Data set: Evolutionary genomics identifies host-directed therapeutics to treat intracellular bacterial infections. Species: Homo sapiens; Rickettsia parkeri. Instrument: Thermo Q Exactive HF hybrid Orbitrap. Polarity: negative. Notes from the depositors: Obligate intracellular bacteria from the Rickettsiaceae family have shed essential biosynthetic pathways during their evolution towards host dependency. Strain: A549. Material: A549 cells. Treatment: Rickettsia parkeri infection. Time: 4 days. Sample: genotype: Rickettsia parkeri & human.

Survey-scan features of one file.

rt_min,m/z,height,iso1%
7.57,895.344,2.4e5,-
7.57,623.393,2.4e5,63
7.58,248.972,4.7e5,-
7.58,248.945,3.9e5,-
7.58,657.388,3.0e5,-
7.58,827.355,2.8e5,-
7.58,248.893,2.8e5,-
7.58,96.236,1.9e5,-
7.58,453.098,1.4e5,-
7.58,452.741,1.0e5,-
7.59,793.362,2.2e5,129
7.59,113.233,1.6e5,-
7.60,180.926,4.5e5,-
7.61,249.029,5.8e5,-
7.61,181.016,5.3e5,-
7.61,112.648,4.1e5,-
7.61,691.882,2.4e5,-
7.61,385.072,1.9e5,-
7.61,72.988,9.9e4,-
7.63,248.886,5.4e5,-
7.63,180.981,2.2e5,-
7.63,520.887,1.4e5,-
7.64,68.996,2.2e5,-
7.64,90.988,1.5e5,-
7.65,222.098,8.7e5,-
7.65,268.104,3.0e5,-
7.65,84.009,1.1e5,-
7.67,93.008,1.2e5,-
7.70,112.648,3.3e5,-
7.70,113.325,3.1e5,-
7.72,68.996,3.0e5,-
7.72,91.019,1.7e5,-
7.72,180.983,2.4e5,-
7.72,157.012,1.4e5,-
7.73,112.911,1.0e5,-
7.74,112.970,1.8e5,-
7.75,316.840,2.9e5,-
7.76,554.905,1.0e5,-
7.78,249.029,4.4e5,-
7.78,317.047,2.8e5,-
7.78,691.882,2.0e5,-
7.78,65.435,1.0e5,-
7.78,249.033,6.1e5,-
7.78,248.892,5.3e5,-
7.78,113.325,4.1e5,-
7.78,112.648,4.0e5,-
7.78,180.930,3.9e5,-
7.78,317.052,3.7e5,-
7.78,316.849,3.1e5,-
7.78,180.964,2.9e5,-
7.78,187.109,2.8e5,-
7.78,264.010,1.8e5,-
7.78,726.878,1.2e5,-
7.78,453.099,1.2e5,-
7.78,72.988,1.1e5,-
7.79,658.890,1.5e5,-
7.80,248.888,6.4e5,-
7.80,68.996,3.1e5,-
7.80,895.343,1.3e5,-
7.80,248.054,2.2e5,-
7.83,181.018,4.6e5,-
7.83,196.023,2.3e5,-
7.83,278.115,3.3e5,-
7.85,128.959,1.8e5,-
7.86,894.841,4.9e5,-
7.86,346.102,1.7e5,-
7.86,759.869,1.0e5,-
7.86,249.036,3.1e5,-
7.86,90.987,2.2e5,-
7.86,384.801,1.4e5,-
7.86,119.035,1.3e5,-
7.86,242.028,1.3e5,-
7.87,181.020,2.6e5,-
7.88,182.075,3.0e5,-
7.88,227.077,1.0e6,10
7.88,124.007,5.5e5,-
7.88,133.067,2.9e5,-
7.89,112.992,7.8e5,-
7.89,225.061,6.9e5,-
7.89,179.056,6.3e5,-
7.89,97.012,1.7e5,-
7.89,384.792,9.6e4,-
7.90,285.107,1.8e5,-
7.90,217.119,3.8e5,-
7.90,174.041,3.0e5,-
7.90,91.020,2.6e5,-
7.90,191.995,2.0e5,-
7.90,248.976,2.0e5,-
7.90,316.839,1.6e5,-
7.90,316.969,1.2e5,-
7.91,128.035,6.2e5,-
7.92,259.130,1.5e5,-
7.93,316.849,1.4e5,-
7.94,112.993,4.7e5,-
7.95,235.926,1.0e5,-
7.95,247.039,1.8e5,-
7.96,258.916,3.3e5,-
7.96,98.907,3.0e5,-
7.96,241.080,1.7e5,-
7.96,266.989,1.6e5,-
7.97,173.093,1.0e6,8
7.97,199.001,5.2e5,-
7.97,123.902,2.8e5,-
7.97,399.273,1.3e5,27
7.97,510.881,1.2e5,-
7.97,578.869,1.2e5,-
7.97,125.900,1.1e5,-
7.98,126.905,7.0e5,-
7.98,598.853,1.4e5,-
7.98,666.841,9.9e4,-
7.98,442.894,1.0e5,-
7.99,530.866,1.8e5,12
7.99,166.975,1.4e5,-
7.99,136.863,1.2e6,-
7.99,394.891,7.7e5,9
7.99,113.009,2.7e5,-
7.99,462.878,2.3e5,12
8.00,258.146,5.2e5,12
8.00,326.903,3.8e5,-
8.00,384.862,1.3e5,13
8.01,146.938,9.2e5,-
8.01,138.860,1.6e5,-
8.02,259.130,5.9e5,16
8.02,305.079,4.1e5,11
8.02,373.066,1.3e5,-
8.05,126.905,8.1e5,-
8.05,129.976,3.4e5,-
8.05,88.040,1.7e5,-
8.06,113.009,1.9e5,-
8.07,133.014,1.2e6,-
8.07,88.040,1.1e6,-
8.07,203.017,6.6e5,5
8.07,285.107,2.6e5,-
8.07,90.988,1.9e5,-
8.07,220.007,1.4e5,-
8.08,198.049,5.1e5,-
8.08,176.000,4.9e5,-
8.08,192.990,1.1e5,-
8.08,261.029,1.2e6,7
8.08,130.062,9.9e5,4
8.08,126.905,7.8e5,-
8.08,245.114,4.8e5,12
8.08,159.047,4.7e5,-
8.08,173.093,3.0e5,-
8.08,276.102,2.4e5,-
8.08,187.109,1.8e5,-
8.08,266.037,1.6e5,-
8.08,156.028,1.5e5,-
8.08,191.050,1.5e5,-
8.08,334.025,1.2e5,-
8.08,288.157,1.2e5,-
8.09,281.114,1.1e6,13
8.09,136.033,8.0e5,-
8.09,235.076,5.4e5,7
8.09,102.957,3.9e5,-
8.09,420.118,3.0e5,18
8.09,179.056,2.9e5,-
8.09,274.974,2.7e5,-
8.09,225.062,2.6e5,-
8.09,105.019,2.6e5,-
8.09,349.102,2.0e5,-
8.09,137.034,2.0e5,-
8.09,94.995,1.9e5,-
8.09,321.035,1.6e5,-
8.09,280.032,1.3e5,-
8.09,68.996,1.2e5,-
8.09,176.037,1.1e5,-
8.09,149.045,1.0e5,-
8.09,367.096,1.0e5,-
8.09,239.077,9.9e4,-
8.10,130.051,1.2e6,7
8.10,61.988,1.2e6,-
8.10,277.993,1.2e6,12
8.10,258.146,1.2e6,11
8.10,233.971,5.9e5,7
8.10,165.022,3.1e5,-
8.10,324.054,2.9e5,-
8.10,282.043,1.5e5,-
8.10,374.109,1.4e5,-
8.10,268.059,1.4e5,-
8.10,135.036,1.3e5,-
8.10,120.012,9.8e4,-
8.10,140.986,5.5e5,-
8.10,115.004,3.9e5,-
8.10,328.048,1.9e5,17
8.10,177.034,1.8e5,-
8.10,190.984,1.5e5,-
8.10,308.099,1.3e5,-
8.10,370.115,1.3e5,-
8.10,322.914,1.2e5,-
8.10,192.999,1.1e5,-
8.11,185.093,8.7e5,9
8.11,287.052,7.6e5,12
8.11,161.045,6.9e5,7
8.11,187.942,5.8e5,-
8.11,232.931,5.2e5,-
8.11,211.082,3.1e5,-
8.11,229.937,3.1e5,-
8.11,135.000,2.7e5,-
8.11,134.047,2.7e5,-
